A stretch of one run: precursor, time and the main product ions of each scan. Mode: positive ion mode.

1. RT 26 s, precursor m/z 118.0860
**Major (40-100%)** 118.0842
**Minor (0-10%)** 117.0208, 117.9769, 118.0467

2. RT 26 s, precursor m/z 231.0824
**Major (40-100%)** 231.0841
**Moderate (10-40%)** 86.0961, 132.0998, 198.0322
**Minor (0-10%)** 84.0463, 101.0944, 102.9732, 109.0991, 113.0592, 117.9825, 120.0679, 122.0619, 128.0534, 130.0865, 142.0531, 146.9742, 163.0219, 164.9125, 170.0983, 183.0146, 184.0088, 186.0940, 187.0642, 187.9224, 198.0618, 205.0174, 208.1134, 213.0931, 214.0866, 215.1239, 216.1371, 220.0465, 222.9951, 225.0158

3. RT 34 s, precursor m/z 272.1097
**Major (40-100%)** 272.1064
**Moderate (10-40%)** 261.0267
**Minor (0-10%)** 103.0460, 110.0690, 111.0754, 113.0340, 114.0755, 148.0602, 174.8967, 183.9785, 191.0426, 195.1135, 198.9826, 220.0480, 228.9431, 231.0799, 231.9977, 232.9732, 246.0594, 252.9633, 254.0997, 255.1315, 270.1915

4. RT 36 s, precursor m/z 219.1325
**Major (40-100%)** 219.1311
**Moderate (10-40%)** 118.0848
**Minor (0-10%)** 86.0944, 87.1006, 118.9819, 129.1025, 130.0479, 132.0979, 140.0002, 151.0428, 159.0263, 160.0348, 160.9945, 171.0008, 177.0032, 180.0893, 184.0932, 191.0220, 194.9940, 196.0271, 201.0833, 201.1143, 207.9224, 209.1041

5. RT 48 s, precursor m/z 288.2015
**Major (40-100%)** 288.1992
**Moderate (10-40%)** 83.9853, 117.0709, 147.0580, 154.0837, 156.0492, 167.1211, 170.1297, 171.0916, 175.1184, 180.0302, 181.1318, 185.0830, 187.1412, 189.9579, 201.1235, 213.1254, 214.7926, 219.0165, 226.1550, 234.0638, 245.1603, 271.1705, 273.1539
**Minor (0-10%)** 86.1056, 110.0202, 153.0413, 159.0269, 172.1722, 178.0868, 187.1135, 247.0090, 265.0194, 266.9016

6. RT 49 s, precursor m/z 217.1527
**Major (40-100%)** 217.1509
**Moderate (10-40%)** 113.9616, 129.0989, 131.9691, 132.1068, 132.9572, 141.0975, 143.9900, 155.9760, 159.9802, 173.0798, 173.1263, 173.9816, 174.9691, 199.1410, 200.1306, 201.1003, 206.0379, 211.0076, 214.1733
**Minor (0-10%)** 171.0062, 171.1434, 176.0204, 195.0072

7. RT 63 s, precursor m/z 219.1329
**Major (40-100%)** 219.1311
**Moderate (10-40%)** 86.0934, 118.9442, 128.1048, 132.1013, 143.9959, 173.1253, 176.9303, 201.1246, 202.1026
**Minor (0-10%)** 84.9612, 136.0767, 137.0118, 148.0973, 149.0059, 158.0630, 162.0046, 162.0713, 174.1290, 180.0174, 191.9726, 192.9381, 192.9736, 200.9719, 217.1446

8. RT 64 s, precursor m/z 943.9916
**Major (40-100%)** 943.9957
**Moderate (10-40%)** 210.0490, 581.5584
**Minor (0-10%)** 117.0561, 169.0574, 290.0878, 337.1699, 359.0778, 385.9778, 407.9766, 417.1133, 425.4983, 474.2717, 499.2148, 501.7449, 553.4932, 555.2061, 570.6049, 577.9131, 589.0122, 614.2657, 638.6491, 645.8339, 659.0601, 659.1516, 678.4651, 681.0540, 773.0624, 792.8569, 801.2695, 814.7291, 848.7925, 850.9592, 871.8522, 910.1483, 922.5914

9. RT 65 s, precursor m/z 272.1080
**Major (40-100%)** 272.1058
**Moderate (10-40%)** 101.1020, 182.0572
**Minor (0-10%)** 107.0863, 116.0720, 137.0559, 159.1136, 205.1188, 208.0605, 209.1300, 236.1070, 244.1627, 247.0625, 249.0857, 253.1895, 270.2828

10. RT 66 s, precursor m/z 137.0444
**Major (40-100%)** 137.0443
**Moderate (10-40%)** 119.0329

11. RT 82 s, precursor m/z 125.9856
**Major (40-100%)** 84.9604
**Minor (0-10%)** 83.0483, 102.9674

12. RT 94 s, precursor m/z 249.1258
**Major (40-100%)** 138.0533, 150.0584, 249.1227
**Moderate (10-40%)** 104.0521, 110.0676, 115.0349, 126.0536, 130.0856, 135.0852, 136.0850, 144.0681, 149.1042, 171.0667, 201.1322, 204.0805, 210.0620, 231.1274, 232.1522, 241.1536
**Minor (0-10%)** 111.0914, 113.0817, 114.0548, 162.0914, 168.0624, 183.1084, 186.0808, 191.0536, 199.1756, 204.0636, 205.0608, 213.0563, 226.0283, 239.1293

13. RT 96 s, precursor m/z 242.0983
**Major (40-100%)** 127.0500, 242.0965
**Moderate (10-40%)** 86.0985, 117.0514, 126.0939
**Minor (0-10%)** 81.0404, 84.0803, 97.1030, 98.9763, 106.0500, 110.0216, 112.1196, 120.0805, 125.0708, 129.0828, 136.0722, 138.1071, 139.0852, 161.1038, 162.9912, 175.1126, 175.9960, 182.9364, 186.1310, 195.1125, 197.0427, 197.1295, 198.0859, 198.1041, 201.1073, 207.1187, 212.0828, 214.9751, 223.0817, 225.1578, 239.8789

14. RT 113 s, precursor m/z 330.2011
**Major (40-100%)** 116.0672, 217.1164, 330.1962
**Moderate (10-40%)** 87.1020, 102.0553, 129.1017, 130.0661, 130.0869, 132.1029, 136.0747, 165.0728, 173.1263, 183.1537, 188.1400, 189.1246, 197.1225, 199.1052, 200.1045, 201.0841, 211.1415, 213.1593, 214.1158, 215.1027, 215.1376, 216.0027, 224.0867, 227.1720, 229.1494, 285.1373, 309.8358, 311.1347, 311.2922, 312.1543, 313.1880, 328.0398, 328.1822

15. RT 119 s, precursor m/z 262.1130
**Major (40-100%)** 104.0493, 120.0806, 262.1120
**Moderate (10-40%)** 109.1038, 123.1142, 129.1006, 132.0815, 169.1264, 188.0706, 198.1206, 217.0195, 244.1520, 257.1440, 259.0418
**Minor (0-10%)** 86.0973, 88.0362, 106.0480, 115.0514, 126.0212, 130.0665, 130.0872, 138.0817, 142.0278, 147.0601, 153.0972, 160.0738, 167.0675, 173.0682, 183.1233, 198.0959, 205.1009, 216.1099, 230.0679, 233.1268, 238.1523, 253.0992

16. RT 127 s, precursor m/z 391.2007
**Major (40-100%)** 86.0964, 116.0723, 144.0812, 150.0591, 197.1264, 242.1490, 277.1502, 373.1876, 389.1841, 389.2483
**Moderate (10-40%)** 84.0830, 87.0582, 102.0508, 120.0801, 127.0932, 133.1015, 143.1175, 159.0909, 172.1259, 173.0768, 181.0871, 188.0147, 196.1432, 207.1122, 214.1453, 215.1229, 216.1038, 225.1261, 243.1317, 275.1324, 277.1104, 297.1128, 306.1299, 336.1616, 374.1618, 389.6643

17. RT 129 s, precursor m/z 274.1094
**Major (40-100%)** 86.0985, 91.0555, 105.0690, 133.0640, 197.0812, 257.0849, 274.1074
**Moderate (10-40%)** 83.0507, 84.0859, 106.0714, 119.0522, 120.0796, 137.0592, 151.0734, 160.1081, 161.0574, 162.0726, 169.1134, 176.9927, 179.0670, 197.1081, 205.1203, 214.1399, 221.0791, 229.0445, 237.1942, 250.1388, 257.1315, 257.1751, 258.0875, 268.1425
**Minor (0-10%)** 98.0256, 121.0964, 145.1025, 205.9007, 255.1209

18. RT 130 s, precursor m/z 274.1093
**Major (40-100%)** 151.0742, 197.0804, 257.0804, 274.1077
**Moderate (10-40%)** 91.0542, 105.0720, 120.0819, 133.0642, 137.0447, 137.0595, 160.1058, 161.0605, 175.1173, 179.0674, 215.1482, 229.0610, 258.0862
**Minor (0-10%)** 84.0838, 110.0696, 115.0397, 119.0473, 120.0138, 123.0706, 128.1068, 132.0894, 168.1324, 180.0757, 213.1590, 214.1436, 215.0858, 220.1161, 229.0922, 237.1343, 250.1234, 257.1540, 262.1123

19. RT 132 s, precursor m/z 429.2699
**Major (40-100%)** 86.0977, 116.0714, 157.1353, 158.0838, 173.0939, 217.1181, 229.1186, 238.0923, 247.1036, 286.2106, 313.1896, 339.2161, 411.0975, 427.2026, 427.2465, 427.6883
**Moderate (10-40%)** 137.0214, 143.1152, 176.0969, 183.1478, 196.0717, 201.1152, 203.1071, 213.1137, 226.0830, 243.1289, 244.1293, 288.1406, 295.1120, 298.2172, 299.1012, 313.2254, 314.1541, 314.2175, 339.1831, 342.7057

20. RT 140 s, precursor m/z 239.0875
**Major (40-100%)** 239.0894
**Moderate (10-40%)** 132.1008, 136.0744, 192.0258, 194.1166, 208.1227, 218.1060, 221.0767, 224.2041
**Minor (0-10%)** 86.0960, 111.0845, 118.9196, 121.0854, 140.9818, 149.0974, 158.0575, 181.0901, 201.0071, 213.1183, 223.0867, 237.1402

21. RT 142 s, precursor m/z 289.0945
**Major (40-100%)** 289.0958
**Moderate (10-40%)** 242.1696
**Minor (0-10%)** 86.0965, 116.0709, 120.0443, 128.0705, 130.0555, 139.0710, 139.1146, 143.0854, 145.0273, 157.1329, 165.0149, 167.0624, 170.1071, 181.1325, 202.1038, 209.0722, 212.0736, 215.0585, 215.1350, 224.1612, 227.1467, 231.0677, 241.1497, 243.0824, 243.0994, 246.0906, 252.9866, 253.2373, 255.1181, 262.0812, 266.7209, 273.7794, 280.1133, 283.1349

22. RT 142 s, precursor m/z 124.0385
**Major (40-100%)** 124.0409
**Moderate (10-40%)** 78.0354, 107.0539
**Minor (0-10%)** 102.9713, 122.0233

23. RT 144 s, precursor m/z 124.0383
**Major (40-100%)** 124.0398
**Moderate (10-40%)** 123.1169, 124.0895
**Minor (0-10%)** 123.0456, 124.0067

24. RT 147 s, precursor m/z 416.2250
**Major (40-100%)** 216.1202, 416.2248
**Moderate (10-40%)** 123.1152, 136.0727, 202.1056, 215.1393, 216.0901, 300.1334, 391.0631, 414.2135
**Minor (0-10%)** 104.0638, 129.0964, 132.1016, 141.0967, 143.0822, 145.0532, 151.9803, 163.0494, 169.0331, 171.1506, 176.0901, 185.1612, 197.1224, 203.1360, 217.1273, 228.1225, 229.1701, 242.1385, 258.1482, 261.1359, 270.0818, 285.1540, 285.1787, 307.1472, 308.1541, 341.1003

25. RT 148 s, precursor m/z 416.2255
**Major (40-100%)** 86.0988, 202.1065, 416.2285
**Moderate (10-40%)** 110.0671, 116.0690, 120.0789, 123.1152, 136.0750, 143.1178, 145.0987, 157.0980, 159.0637, 162.0760, 165.0765, 168.1032, 173.1255, 182.0795, 189.1243, 203.1370, 205.0894, 215.1391, 216.1204, 224.1094, 234.0839, 239.0511, 263.1231, 263.2288, 284.1896, 359.0667, 397.0684, 413.7754, 414.0916, 414.1732, 414.2135
**Minor (0-10%)** 240.1221, 313.0797

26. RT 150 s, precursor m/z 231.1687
**Major (40-100%)** 231.1671
**Moderate (10-40%)** 86.0977, 132.1001, 136.0565, 145.0874, 151.1100, 166.0984, 169.1385, 170.0571, 183.0139, 184.1657, 186.1072, 195.0970, 212.1246, 213.1111, 214.1162, 215.0376
**Minor (0-10%)** 107.0854, 131.0848, 153.9935, 196.1025, 203.1721

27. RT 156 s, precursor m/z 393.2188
**Major (40-100%)** 136.0773, 209.0882, 273.1787, 393.2176
**Moderate (10-40%)** 86.0972, 110.0714, 114.0902, 117.0727, 120.0801, 128.1078, 132.1010, 141.0603, 145.0840, 149.0190, 150.0300, 174.1370, 179.1222, 200.0655, 211.1066, 229.1131, 235.1451, 255.1251, 259.0861, 263.1423, 265.1581, 277.1144, 307.1233, 336.1286, 346.1415, 358.2216, 372.1536, 374.1638, 376.1786, 383.2436, 391.1649, 391.2018

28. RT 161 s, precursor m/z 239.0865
**Major (40-100%)** 239.0860
**Moderate (10-40%)** 110.0189, 157.1130, 196.0922, 199.0901, 207.1337, 222.0100, 226.0907
**Minor (0-10%)** 135.0975, 178.0889, 185.1233, 193.1380, 195.0424, 197.1171, 206.0639, 208.1251, 221.9698, 223.0349, 231.0164, 236.0918

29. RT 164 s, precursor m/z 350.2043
**Major (40-100%)** 86.0985, 201.1198, 271.2023
**Moderate (10-40%)** 81.0688, 120.0788, 131.0827, 135.0789, 155.0389, 158.1126, 162.0672, 162.0928, 169.0955, 172.1128, 177.1620, 183.1202, 185.1311, 191.1232, 197.1339, 202.1050, 216.0726, 216.1201, 229.1210, 230.1496, 243.1413, 249.8367, 285.1206, 285.1524, 285.2028, 289.2091, 305.2104, 312.2000, 331.1862, 333.0949, 333.1626, 348.1869, 348.6980

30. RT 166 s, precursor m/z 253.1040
**Major (40-100%)** 253.1033
**Moderate (10-40%)** 119.0843, 120.0819, 129.1003, 140.0054, 191.0539, 193.1144, 201.1287, 219.0283, 224.0734, 235.1020, 237.1455, 240.0668, 243.0591, 251.0483
**Minor (0-10%)** 95.0459, 110.1048, 133.1622, 136.0847, 143.1045, 145.1003, 158.9848, 161.1158, 163.0746, 167.0887, 176.9415, 179.0572, 184.0833, 189.0589, 189.1183, 228.9389, 230.9899, 237.0971, 240.0312, 244.0847

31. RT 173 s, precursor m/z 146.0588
**Major (40-100%)** 118.0670, 146.0580
**Moderate (10-40%)** 97.9911, 117.0585, 119.0663, 122.0177, 129.0745, 144.1915
**Minor (0-10%)** 134.9398

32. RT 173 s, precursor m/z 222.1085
**Major (40-100%)** 222.1098
**Moderate (10-40%)** 83.0494, 111.0446, 133.1025, 184.0703, 185.0613
**Minor (0-10%)** 119.0488, 132.0481, 155.9845, 161.0569, 163.0349, 180.0353, 189.0663, 190.0136, 205.0241, 211.0175

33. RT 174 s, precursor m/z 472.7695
**Major (40-100%)** 472.7663
**Moderate (10-40%)** 86.0969, 93.0696, 102.0552, 110.0693, 130.0544, 132.0995, 136.0753, 158.0920, 169.1337, 180.1219, 211.1435, 213.1223, 215.1409, 229.1528, 242.1502, 243.1317, 283.1895, 299.1738, 304.0965, 308.1556, 330.1244, 335.1675, 339.1628, 342.2003, 370.1923, 370.2131, 401.9006, 428.2532, 429.2590, 470.2325, 470.2651, 470.2970, 470.6855, 471.1645, 471.2691

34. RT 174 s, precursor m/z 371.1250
**Major (40-100%)** 166.0852, 291.1658
**Moderate (10-40%)** 148.0753, 167.0861, 273.1597, 292.1799, 371.1285
**Minor (0-10%)** 101.0751, 121.0749, 149.0806, 154.9892, 159.1170, 194.0774, 200.0342, 203.0340, 206.0333, 228.0284, 233.1144, 238.1281, 244.1230, 257.2125, 264.1027, 268.1611, 275.1104, 279.2202, 282.1949, 297.6732, 320.0896, 333.2066, 334.1671, 335.0612, 350.1910, 361.6574, 367.6609, 369.1850, 369.2606

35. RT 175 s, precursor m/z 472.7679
**Major (40-100%)** 428.2611, 472.7710
**Moderate (10-40%)** 86.0920, 116.0688, 120.0788, 126.0202, 132.0957, 152.0556, 169.1388, 183.1480, 184.1522, 185.1095, 197.1225, 206.0995, 214.1541, 215.1366, 229.1141, 229.1513, 230.0794, 242.1223, 242.1499, 245.1324, 245.1824, 302.1139, 322.1699, 335.1430, 352.1950, 352.7064, 378.7215, 408.7427, 412.7199, 428.8280, 429.2567, 455.6968, 470.2928, 470.7453

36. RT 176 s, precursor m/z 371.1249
**Major (40-100%)** 148.0751, 166.0848, 291.1684
**Moderate (10-40%)** 208.0625, 228.0274, 367.0697
**Minor (0-10%)** 78.8707, 116.0678, 120.0779, 133.0603, 134.0335, 141.0450, 151.0685, 167.0626, 167.0889, 175.0003, 183.1846, 195.1183, 200.0344, 209.0603, 244.1414, 247.1620, 257.1412, 267.1011, 269.1062, 269.1850, 273.1538, 274.2289, 305.1562, 306.1035, 335.1418, 342.1677, 352.6749, 356.1508, 360.1574, 369.2214

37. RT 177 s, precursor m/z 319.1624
**Major (40-100%)** 222.1061, 319.1605
**Moderate (10-40%)** 115.0540, 119.0503, 124.0746, 130.0639, 131.0867, 132.0797, 159.0863, 178.0926, 204.1017, 241.1121, 282.1509, 301.1609, 302.1421, 315.1843, 317.1585
**Minor (0-10%)** 86.0986, 116.0673, 121.0509, 130.0890, 133.0901, 138.0543, 148.0635, 158.1177, 159.9651, 163.0874, 171.0692, 181.0520, 195.1166, 198.0750, 203.1322, 236.1440, 243.0638, 265.1398, 317.2108

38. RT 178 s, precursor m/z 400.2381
**Major (40-100%)** 86.0970, 120.0806, 392.7377
**Moderate (10-40%)** 98.0995, 126.0231, 133.0625, 143.1160, 147.1145, 159.0468, 180.0970, 189.0817, 195.0718, 197.1000, 200.1025, 207.0742, 212.0742, 215.0825, 227.0681, 229.1165, 229.1494, 231.1674, 239.1737, 240.0963, 258.0825, 270.1827, 275.0947, 281.1903, 301.0976, 332.8470, 339.1603, 342.0670, 352.1088, 382.0751, 392.2184, 398.2086, 398.2633

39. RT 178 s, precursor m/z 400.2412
**Major (40-100%)** 86.0976, 171.1094, 352.0850, 398.1933
**Moderate (10-40%)** 86.0467, 92.0660, 120.0792, 130.0641, 133.0648, 135.0813, 193.1216, 227.0702, 227.1712, 229.1530, 234.0837, 251.0937, 258.1533, 260.1983, 270.1796, 271.1864, 276.0730, 282.1540, 283.0570, 304.1393, 318.1749, 329.1771, 339.0553, 344.2087, 345.1123, 364.2233, 378.3822, 382.0747, 383.2113, 385.2137, 398.1015, 398.1616

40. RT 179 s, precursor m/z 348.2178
**Major (40-100%)** 312.1916, 330.2100, 346.1980
**Moderate (10-40%)** 84.0760, 97.0322, 107.0881, 126.0199, 129.0679, 132.1089, 139.0809, 144.0608, 166.0855, 169.1026, 181.0977, 181.1312, 201.0902, 204.0666, 204.1420, 208.0251, 224.1353, 232.1199, 234.1324, 240.1715, 255.1733, 256.0918, 261.9731, 263.1965, 265.1945, 266.1937, 271.0775, 283.1729, 299.1503, 326.1284, 328.1850, 330.1530, 338.0861

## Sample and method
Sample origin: Mus musculus
MS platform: maXis
Preparation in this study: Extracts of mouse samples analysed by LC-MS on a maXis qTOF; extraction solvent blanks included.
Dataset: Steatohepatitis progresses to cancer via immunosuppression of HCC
